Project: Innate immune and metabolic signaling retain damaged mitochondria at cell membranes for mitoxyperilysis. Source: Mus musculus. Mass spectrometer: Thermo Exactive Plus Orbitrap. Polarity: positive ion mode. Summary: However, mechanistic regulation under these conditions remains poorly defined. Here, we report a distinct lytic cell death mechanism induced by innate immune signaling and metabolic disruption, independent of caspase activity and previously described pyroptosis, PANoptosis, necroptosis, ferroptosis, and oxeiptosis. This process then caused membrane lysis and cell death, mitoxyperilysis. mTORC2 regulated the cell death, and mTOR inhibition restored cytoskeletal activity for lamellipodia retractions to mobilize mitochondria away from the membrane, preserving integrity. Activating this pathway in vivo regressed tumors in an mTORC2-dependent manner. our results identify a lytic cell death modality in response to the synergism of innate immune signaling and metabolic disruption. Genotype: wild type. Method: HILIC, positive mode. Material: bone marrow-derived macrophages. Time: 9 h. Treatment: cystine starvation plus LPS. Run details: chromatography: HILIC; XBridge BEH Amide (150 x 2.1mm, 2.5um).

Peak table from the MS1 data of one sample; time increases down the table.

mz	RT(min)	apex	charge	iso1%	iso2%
454.2917	11.19	2.5e6	1	21	-
253.0923	11.19	1.8e6	1	10	-
468.3436	11.19	6.7e5	-	-	-
181.1081	11.19	6.6e5	-	-	-
132.1017	11.19	6.4e5	-	-	-
792.5620	11.19	6.1e5	-	-	-
814.5572	11.19	5.6e5	-	-	-
245.1489	11.19	5.4e5	-	-	-
314.2315	11.19	3.2e5	-	-	-
311.1451	11.19	2.8e5	-	-	-
786.5249	11.19	2.5e5	-	-	-
430.9594	11.19	2.0e5	3	84	-
353.1153	11.23	1.5e6	1	17	-
789.5433	11.23	9.4e5	-	-	-
144.0653	11.23	6.0e5	-	-	-
538.3861	11.23	5.3e5	-	-	-
520.3390	11.23	4.7e5	-	-	-
568.3378	11.23	3.3e5	-	-	-
430.3879	11.23	2.7e5	-	-	-
168.0895	11.23	1.9e5	-	-	-
546.3530	11.27	6.8e5	-	-	-
243.1822	11.27	5.5e5	2	31	-
286.2004	11.27	4.9e5	-	-	-
274.2732	11.27	3.5e5	-	-	-
452.2760	11.27	2.7e5	-	-	-
452.3125	11.27	2.6e5	-	-	-
294.1360	11.27	2.1e5	-	-	-
244.2628	11.31	6.0e5	-	-	-
460.2788	11.31	4.4e5	-	-	-
363.2882	11.31	3.3e5	-	-	-
402.3566	11.31	3.3e5	-	-	-
309.2526	11.31	2.5e5	-	-	-
194.1537	11.35	1.5e6	1	11	-
510.3545	11.35	1.3e6	-	-	-
510.3910	11.35	6.1e5	-	-	-
297.0894	11.35	4.6e5	-	-	-
246.1694	11.35	2.1e5	-	-	-
252.1084	11.39	2.7e6	1	10	-
508.3752	11.39	2.2e6	-	-	-
240.0894	11.39	1.2e6	-	-	-
186.2214	11.39	7.0e5	1	11	-
258.2783	11.39	3.8e5	-	-	-
268.2991	11.39	2.8e5	-	-	-
246.1594	11.39	2.7e5	-	-	-
230.7092	11.39	2.2e5	-	-	-
284.2939	11.43	2.0e6	1	19	-
494.3232	11.43	2.0e6	1	25	-
361.2726	11.43	1.6e6	1	23	-
198.1598	11.43	9.0e5	-	-	-
252.2679	11.43	7.5e5	-	-	-
298.2731	11.43	6.3e5	1	23	-
621.3008	11.43	5.3e5	1	30	-
192.0513	11.43	5.1e5	-	-	-
603.2915	11.43	2.8e5	-	-	-
165.1390	11.43	2.2e5	-	-	-
643.2832	11.43	2.1e5	-	-	-
270.2783	11.43	2.0e5	-	-	-
339.2882	11.47	1.2e6	1	22	-
268.2627	11.47	3.1e5	-	-	-
280.2627	11.47	3.1e5	-	-	-
473.2635	11.47	2.4e5	-	-	-
415.2103	11.47	2.3e5	-	-	-
336.5667	11.47	1.9e5	-	-	-
192.0686	11.51	3.7e5	-	-	-
272.2940	11.51	2.2e5	-	-	-
130.0861	11.55	2.1e6	1	7	-
228.2316	11.55	1.3e6	1	15	-
286.2731	11.55	5.0e5	-	-	-
394.1960	11.55	2.1e5	-	-	-
180.1380	11.55	2.1e5	-	-	-
468.3074	11.59	1.6e6	-	-	-
381.1868	11.59	1.4e6	1	18	-
324.2634	11.59	8.9e5	1	20	-
526.3131	11.59	7.0e5	1	23	-
272.2576	11.59	5.6e5	-	-	-
169.1332	11.59	5.6e5	-	-	-
137.0648	11.59	5.6e5	-	-	-
254.2471	11.59	4.9e5	-	-	-
267.2059	11.59	4.8e5	-	-	-
151.0612	11.59	3.0e5	-	-	-
454.2916	11.63	8.5e5	-	-	-
122.0810	11.63	4.0e5	-	-	-
524.2975	11.63	2.7e5	-	-	-
380.1625	11.63	2.4e5	-	-	-
791.5592	11.67	2.2e6	-	-	-
80.9477	11.67	1.6e6	-	-	-
584.4267	11.67	1.1e6	-	-	-
100.1119	11.67	7.2e5	-	-	-
124.0868	11.67	6.1e5	-	-	-
343.0044	11.67	5.4e5	-	-	-
86.0961	11.67	4.5e5	-	-	-
815.5598	11.67	3.6e5	1	42	-
193.1716	11.67	3.0e5	-	-	-
111.0551	11.71	1.4e6	-	-	-
137.0028	11.71	7.1e5	-	-	-
603.2912	11.71	5.5e5	1	42	-
244.2263	11.71	5.5e5	-	-	-
82.9448	11.71	5.4e5	-	-	-
182.1901	11.71	4.5e5	-	-	-
110.0345	11.71	4.0e5	-	-	-
